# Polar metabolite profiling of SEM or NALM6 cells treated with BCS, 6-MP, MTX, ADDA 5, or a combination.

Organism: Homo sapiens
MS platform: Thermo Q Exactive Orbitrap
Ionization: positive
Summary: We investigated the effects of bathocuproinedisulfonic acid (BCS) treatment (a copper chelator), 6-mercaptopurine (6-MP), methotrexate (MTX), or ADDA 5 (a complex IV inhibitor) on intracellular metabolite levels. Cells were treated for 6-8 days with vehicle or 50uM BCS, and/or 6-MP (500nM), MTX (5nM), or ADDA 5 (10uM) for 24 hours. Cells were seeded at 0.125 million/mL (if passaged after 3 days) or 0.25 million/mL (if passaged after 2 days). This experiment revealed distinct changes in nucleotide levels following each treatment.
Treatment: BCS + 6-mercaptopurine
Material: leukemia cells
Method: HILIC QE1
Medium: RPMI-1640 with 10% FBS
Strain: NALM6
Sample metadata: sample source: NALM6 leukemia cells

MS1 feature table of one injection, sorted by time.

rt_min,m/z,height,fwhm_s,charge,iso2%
11.76,170.044,2.8e4,30,-,-
11.79,148.060,6.3e5,48,1,-
11.79,380.042,3.9e5,13,1,-
11.79,284.069,1.6e5,16,-,-
11.79,407.043,1.3e5,16,-,-
11.79,124.082,1.2e5,13,-,-
11.79,168.011,8.7e4,10,-,-
11.79,359.058,8.3e4,34,-,-
11.79,284.060,7.5e4,46,-,-
11.79,360.055,6.0e4,26,-,-
11.79,440.943,5.1e4,15,-,-
11.79,184.006,4.8e4,10,-,-
11.79,284.991,4.7e4,11,-,-
11.79,179.045,4.6e4,20,-,-
11.79,314.134,4.2e4,26,-,-
11.79,568.031,3.7e4,11,-,-
11.79,322.033,3.3e4,8,-,-
11.79,197.055,3.1e4,23,-,-
11.79,159.076,3.0e4,41,-,-
11.79,206.066,3.0e4,46,-,-
11.79,507.108,2.9e4,16,-,-
11.79,493.093,2.9e4,38,-,-
11.79,96.044,2.9e4,10,-,-
11.79,171.040,2.8e4,28,-,-
11.79,546.987,2.8e4,11,-,-
11.79,227.066,2.7e4,8,-,-
11.79,376.048,2.6e4,11,-,-
11.82,263.087,8.7e5,11,1,-
11.82,344.049,3.3e5,11,1,-
11.82,402.087,1.3e5,21,-,-
11.82,288.082,6.7e4,10,-,-
11.82,159.040,6.1e4,13,-,-
11.82,168.033,4.9e4,13,-,-
11.82,245.077,4.6e4,11,-,-
11.82,520.104,3.8e4,20,-,-
11.82,209.055,3.5e4,33,-,-
11.82,242.175,2.9e4,36,-,-
11.82,90.091,2.9e4,30,-,-
11.85,633.160,1.6e5,8,-,-
11.85,640.044,7.0e4,10,-,-
11.85,480.098,6.8e4,30,-,-
11.85,289.066,6.4e4,11,-,-
11.85,350.057,4.5e4,10,-,-
11.85,621.568,3.6e4,7,-,-
11.85,364.146,3.0e4,7,-,-
11.87,403.061,1.7e5,16,1,-
11.87,425.043,7.8e4,15,-,-
11.87,351.151,5.6e4,15,-,-
11.87,485.053,3.3e4,21,-,-
11.98,189.159,8.1e4,26,-,-
12.01,424.101,1.2e5,11,-,-
12.01,168.029,3.1e4,25,-,-
12.01,463.071,2.9e4,21,-,-
12.01,199.015,2.8e4,23,-,-
12.06,709.934,1.0e5,11,-,-
12.06,710.220,6.7e4,10,-,-
12.06,828.421,4.4e4,10,-,-
12.06,118.065,2.9e4,16,-,-
12.06,537.037,2.9e4,15,-,-
12.06,125.038,2.7e4,62,-,-
12.09,111.091,2.5e5,10,-,-
12.09,369.249,7.0e4,23,-,-
12.09,333.092,6.9e4,15,-,-
12.09,407.985,4.9e4,18,-,-
12.09,473.263,2.7e4,16,-,-
12.12,139.123,4.9e5,16,-,-
12.12,390.958,4.1e5,18,-,-
12.12,113.107,2.1e5,20,-,-
12.12,133.097,1.7e5,21,-,-
12.12,199.107,1.3e5,97,-,-
12.12,710.077,8.4e4,10,-,-
12.12,213.015,7.7e4,20,-,-
12.12,334.076,6.6e4,18,-,-
12.12,230.042,4.5e4,15,-,-
12.12,403.118,3.9e4,26,-,-
12.12,419.113,3.2e4,49,-,-
12.12,348.055,3.1e4,23,-,-
12.12,168.069,2.9e4,28,-,-
12.12,173.092,2.7e4,23,-,-
12.15,310.008,2.8e5,18,-,-
12.15,412.940,2.7e5,16,-,-
12.15,116.070,2.6e5,20,1,-
12.15,176.994,2.1e5,21,-,-
12.15,314.963,1.6e5,31,-,-
12.15,97.028,8.2e4,16,-,-
12.15,274.971,7.4e4,15,-,-
12.15,453.955,6.5e4,15,-,-
12.15,434.922,6.2e4,20,-,-
12.15,115.086,5.3e4,20,-,-
12.15,200.932,4.6e4,20,-,-
12.15,198.017,3.6e4,36,-,-
12.15,180.972,3.0e4,23,-,-
12.15,485.903,2.9e4,13,-,-
12.15,289.150,2.7e4,36,-,-
12.17,170.081,2.9e4,41,-,-
12.17,396.998,2.8e4,31,-,-
12.23,292.982,2.2e5,18,-,-
12.23,438.098,5.7e4,12,-,-
12.23,147.040,4.2e4,12,-,-
12.23,178.950,3.0e4,15,-,-
12.23,158.986,2.7e4,33,-,-
12.26,162.961,7.3e4,21,-,-
12.26,358.076,3.9e4,18,-,-
12.26,72.068,3.8e4,54,-,-
12.26,161.092,3.5e4,43,-,-
12.26,184.943,3.2e4,23,-,-
12.26,330.336,3.2e4,31,-,-
12.26,204.050,3.1e4,23,-,-
12.26,336.945,2.7e4,44,-,-
12.28,98.071,3.4e5,21,-,-
12.28,408.113,2.2e5,16,1,-
12.28,345.045,1.6e5,18,-,-
12.28,407.019,4.2e4,16,-,-
12.28,88.112,3.4e4,20,-,-
12.31,363.055,8.3e5,18,1,-
12.31,380.082,2.6e5,18,1,-
12.31,124.083,9.2e4,10,-,-
12.31,386.041,9.1e4,21,-,-
12.31,171.029,3.7e4,13,-,-
12.31,253.008,3.1e4,38,-,-
12.31,89.071,2.9e4,15,-,-
12.31,327.034,2.8e4,16,-,-
12.37,386.071,5.9e4,20,-,-
12.39,385.037,5.2e5,20,-,-
12.39,401.011,1.7e5,18,-,-
12.39,710.220,4.8e4,10,-,-
12.39,827.920,3.7e4,10,3,-
12.39,618.943,3.6e4,10,-,-
12.39,586.993,3.2e4,12,-,-
12.39,760.583,3.0e4,30,-,-
12.39,339.055,2.8e4,15,-,-
12.39,709.647,2.7e4,10,-,-
12.42,523.997,4.3e5,12,1,-
12.42,563.977,5.7e4,13,-,-
12.42,513.119,2.8e4,12,-,-
12.45,439.044,1.1e5,21,-,-
12.45,497.096,4.0e4,23,-,-
12.48,83.060,2.2e5,44,-,-
12.48,347.072,1.6e5,12,1,-
12.48,152.056,7.4e4,20,-,-
12.48,545.980,6.9e4,12,-,-
12.48,369.054,4.6e4,12,-,-
12.48,444.031,2.7e4,28,-,-
12.50,403.008,3.6e4,20,-,-
12.50,88.112,2.8e4,8,-,-
12.58,381.026,1.2e5,13,-,-
12.58,230.113,9.3e4,35,-,-
12.58,371.021,7.3e4,16,-,-
12.58,161.128,6.3e4,23,-,-
12.58,214.118,6.1e4,153,-,-
12.58,462.361,2.7e4,53,-,-
12.61,366.066,1.2e5,21,-,-
12.61,144.102,4.0e4,30,-,-
12.61,393.003,3.7e4,21,-,-
12.64,448.362,2.8e4,49,-,-
12.67,123.079,3.5e4,76,-,-
12.67,302.244,3.1e4,36,-,-
12.69,186.148,2.7e4,28,-,-
12.72,387.165,2.8e4,46,-,-
12.75,152.056,4.7e4,16,-,-
12.78,709.790,3.6e4,13,-,-
12.78,474.084,3.3e4,20,-,-
12.78,301.055,3.1e4,12,-,-
12.78,118.122,2.7e4,31,-,-
12.78,90.055,2.7e4,31,-,-
12.80,368.164,2.9e4,28,-,-
12.83,143.154,4.7e4,36,-,-
12.83,259.140,3.3e4,46,-,-
12.86,234.982,3.7e4,11,-,-
12.86,123.100,2.9e4,20,-,-
12.86,396.998,2.9e4,25,-,-
12.86,135.055,2.9e4,26,-,-
12.94,779.334,4.4e4,12,-,-
12.94,828.087,2.8e4,33,-,-
12.97,74.096,4.9e5,23,-,-
12.97,779.608,5.3e4,16,-,-
12.97,710.077,5.1e4,20,-,-
13.00,714.642,1.1e5,16,-,-
13.00,779.518,4.6e4,26,-,-
13.05,779.881,5.6e4,12,-,-
13.05,779.427,4.9e4,13,-,-
13.05,857.669,2.7e4,13,-,-
13.08,714.558,9.6e4,12,-,-
13.08,714.725,7.7e4,26,-,-
13.08,347.072,6.7e4,18,-,-
13.08,128.953,5.5e4,15,-,-
13.08,857.368,3.2e4,21,-,-
13.08,144.927,2.6e4,36,-,-
13.11,615.032,2.7e4,16,-,-
13.16,136.062,2.7e5,8,-,-
13.16,216.086,2.3e5,7,-,-
13.16,98.071,1.6e5,5,-,-
13.16,231.097,1.4e5,7,-,-
13.16,364.098,1.0e5,5,-,-
13.16,321.092,9.7e4,5,-,-
13.16,191.066,7.3e4,5,-,-
13.16,249.108,6.4e4,5,-,-
13.16,119.085,5.1e4,12,-,-
13.16,169.977,4.1e4,12,-,-
13.16,181.008,4.1e4,13,-,-
13.16,208.045,3.9e4,10,-,-
13.16,226.975,3.6e4,8,-,-
13.16,147.040,3.6e4,10,-,-
13.16,303.082,3.1e4,5,-,-
13.16,263.087,2.7e4,10,-,-
13.16,153.023,2.7e4,10,-,-
13.16,329.061,2.7e4,33,-,-
13.19,360.032,1.8e5,10,1,-
13.19,304.066,1.7e5,15,-,-
13.19,367.134,1.2e5,10,-,-
13.19,366.040,8.4e4,20,-,-
13.19,194.044,7.5e4,13,-,-
13.19,276.071,7.1e4,13,-,-
13.19,665.127,6.9e4,8,-,-
13.19,125.084,6.2e4,12,-,-
13.19,212.055,5.8e4,15,-,-
13.19,286.055,5.6e4,13,-,-
13.19,258.060,4.5e4,12,-,-
13.35,155.127,7.7e5,18,-,-
13.35,147.113,7.7e5,20,1,-
13.35,137.103,3.6e5,16,-,-
13.35,130.086,1.5e5,7,-,-
13.35,246.181,6.9e4,18,-,-
13.35,255.097,6.3e4,53,-,-
13.38,98.071,1.7e5,12,-,-
13.38,119.085,5.6e4,18,-,-
13.38,204.106,3.0e4,48,-,-
13.46,154.123,3.3e4,25,-,-
13.49,130.086,9.5e4,12,-,-
13.49,734.981,4.2e4,26,-,-
13.49,709.933,3.7e4,20,-,-
13.52,156.948,2.9e4,18,-,-
13.57,166.071,6.6e5,8,1,-
13.57,216.086,3.0e5,7,-,-
13.57,231.097,1.9e5,7,-,-
13.57,278.087,1.7e5,10,-,-
13.57,184.073,1.5e5,7,-,-
13.57,249.108,1.1e5,7,-,-
13.57,321.092,8.7e4,15,-,-
13.57,191.066,6.4e4,12,-,-
13.57,252.993,5.7e4,13,-,-
13.57,203.066,4.3e4,15,-,-
13.57,260.076,4.0e4,13,-,-
13.57,257.076,3.9e4,10,-,-
13.57,241.081,3.2e4,13,-,-
13.57,189.087,3.1e4,15,-,-
13.68,147.076,5.3e5,7,-,-
13.68,104.107,1.7e5,13,-,-
13.68,258.109,5.5e4,10,-,-
13.71,203.102,3.6e5,59,-,-
13.71,111.091,3.2e5,15,1,-
13.71,99.079,2.3e5,10,-,-
13.71,440.943,6.6e4,8,-,-
13.71,144.927,4.4e4,25,-,-
13.71,366.066,3.6e4,18,-,-
13.74,175.109,1.1e5,18,-,-
13.74,125.084,6.8e4,15,-,-
13.74,70.065,3.5e4,15,-,-
13.79,97.076,3.0e4,15,-,-
13.87,175.112,1.7e5,21,-,-
13.87,179.090,5.3e4,18,-,-
13.87,157.108,3.8e4,12,-,-
13.87,238.114,2.9e4,18,-,-
13.90,197.100,4.7e5,20,1,-
13.90,176.116,4.1e5,25,1,-
13.90,158.092,4.1e5,23,1,-
13.90,99.079,2.3e5,7,-,-
13.90,184.124,2.1e5,23,-,-
13.90,125.084,1.5e5,16,-,-
13.90,207.109,1.3e5,23,-,-
13.90,184.130,7.5e4,23,-,-
13.90,229.091,3.3e4,16,-,-
13.90,124.050,2.9e4,16,-,-
13.93,175.111,2.0e5,20,-,-
13.93,219.082,1.7e5,21,-,-
13.93,130.097,1.5e5,13,-,-
13.93,119.085,1.4e5,20,-,-
13.93,175.125,1.3e5,15,-,-
13.93,129.138,9.0e4,15,-,-
13.93,70.065,6.6e4,16,-,-
13.93,124.082,6.2e4,25,-,-
13.93,175.180,5.5e4,25,-,-
13.93,122.084,4.1e4,26,-,-
13.93,428.036,3.8e4,13,-,-
13.93,371.212,3.5e4,7,-,-
13.93,253.096,3.5e4,36,-,-
13.93,235.056,3.2e4,12,-,-
13.93,175.135,3.0e4,18,-,-
13.93,213.074,2.9e4,21,-,-
13.93,174.087,2.7e4,23,-,-
13.96,102.128,1.2e5,10,-,-
13.96,175.128,9.7e4,25,-,-
13.96,175.107,5.1e4,23,-,-
13.96,185.118,4.1e4,21,-,-
13.96,88.112,3.8e4,36,-,-
14.01,167.103,5.8e4,18,-,-
14.01,138.105,5.3e4,21,-,-
14.01,425.930,4.1e4,25,-,-
14.01,199.015,2.9e4,36,-,-
14.01,185.120,2.8e4,16,-,-
14.04,112.087,2.7e4,36,-,-
14.09,124.095,3.0e4,21,-,-
14.17,75.100,5.1e4,38,-,-
14.20,124.081,1.3e5,7,-,-
14.20,171.993,3.4e4,59,-,-
14.23,99.079,4.9e5,13,-,-
14.23,125.084,2.5e5,10,-,-
14.23,114.066,1.4e5,13,-,-
14.23,155.092,7.6e4,53,-,-
14.23,117.113,3.3e4,13,-,-
14.23,88.021,3.1e4,35,-,-
14.26,124.091,1.3e5,38,-,-
14.26,113.963,4.6e4,58,-,-
14.28,244.129,9.8e4,28,-,-
14.28,166.086,4.7e4,89,-,-
14.28,70.065,4.4e4,23,-,-
14.28,168.069,3.5e4,67,-,-
14.28,124.041,3.2e4,13,-,-
14.28,178.061,3.1e4,53,-,-
14.28,158.081,3.0e4,18,-,-
14.28,110.071,2.9e4,48,-,-
14.28,172.060,2.9e4,33,-,-
14.28,149.082,2.8e4,38,-,-
14.28,172.097,2.8e4,16,-,-
14.28,272.185,2.7e4,18,-,-
14.31,518.256,2.9e5,93,-,-
14.31,721.506,9.6e4,7,-,-
14.31,338.157,6.9e4,190,-,-
14.31,164.082,4.7e4,123,-,-
14.31,525.280,4.5e4,70,-,-
14.31,226.158,4.5e4,10,-,-
14.31,439.223,4.5e4,120,-,-
14.31,266.113,4.0e4,54,-,-
14.31,462.361,3.8e4,57,-,-
14.31,190.061,3.6e4,21,-,-
14.31,241.154,2.9e4,31,-,-
14.34,124.124,4.3e4,31,-,-
14.34,126.093,3.6e4,56,-,-
14.34,97.039,2.9e4,59,-,-
14.39,193.143,3.8e4,54,-,-
14.39,96.044,3.7e4,21,-,-
14.39,100.076,2.9e4,33,-,-
14.45,100.063,3.2e5,8,-,-
14.45,85.039,1.6e5,10,-,-
14.45,72.068,1.0e5,16,-,-
14.45,124.090,9.5e4,41,-,-
14.45,138.066,6.2e4,115,-,-
14.45,358.367,5.8e4,31,-,-
14.45,168.029,5.6e4,54,-,-
14.45,302.247,5.0e4,56,-,-
14.45,192.076,4.7e4,152,-,-
14.45,205.060,4.2e4,70,-,-
14.45,456.231,3.9e4,21,-,-
14.45,194.092,3.3e4,33,-,-
14.48,153.077,7.1e4,30,-,-
14.48,99.074,3.9e4,39,-,-
14.50,278.120,4.6e4,18,-,-
14.50,710.076,4.4e4,25,-,-
14.50,135.055,4.2e4,130,-,-
14.50,180.029,3.7e4,64,-,-
14.50,215.223,3.7e4,18,-,-
14.50,502.243,3.5e4,15,-,-
14.50,186.039,3.5e4,25,-,-
14.50,338.341,3.4e4,20,-,-
14.50,390.958,3.4e4,16,-,-
14.50,313.118,3.4e4,21,-,-
14.50,203.223,3.3e4,13,-,-
14.50,147.112,3.2e4,10,-,-
14.50,397.990,3.1e4,38,-,-
14.50,280.100,3.1e4,18,-,-
14.50,436.341,3.0e4,25,-,-
14.56,159.076,1.8e5,30,-,-
14.56,155.106,3.3e4,25,-,-
14.56,118.050,3.2e4,33,-,-
14.56,537.191,2.8e4,12,-,-
14.56,175.071,2.8e4,13,-,-
14.56,224.055,2.6e4,21,-,-
14.61,196.119,5.3e4,64,-,-
14.61,226.159,4.4e4,72,-,-
14.61,178.108,4.1e4,61,-,-
14.61,153.102,3.2e4,20,-,-
14.61,143.118,2.7e4,13,-,-
14.64,152.034,1.2e5,115,-,-
14.64,176.081,5.4e4,148,-,-
14.64,124.050,4.7e4,49,-,-
14.64,140.045,4.2e4,67,-,-
14.64,363.010,4.2e4,62,-,-
14.64,166.013,4.1e4,61,-,-
14.64,225.196,3.5e4,33,-,-
14.64,167.034,3.1e4,62,-,-
14.64,182.092,3.1e4,26,-,-
14.64,103.086,3.0e4,61,-,-
14.64,136.050,2.9e4,8,-,-
14.64,178.035,2.8e4,39,-,-
14.64,179.027,2.7e4,13,-,-
14.67,76.039,2.3e5,12,-,-
14.67,173.092,5.1e4,44,-,-
14.67,144.102,3.7e4,20,-,-
14.67,190.061,3.3e4,30,-,-
14.67,152.107,3.2e4,10,-,-
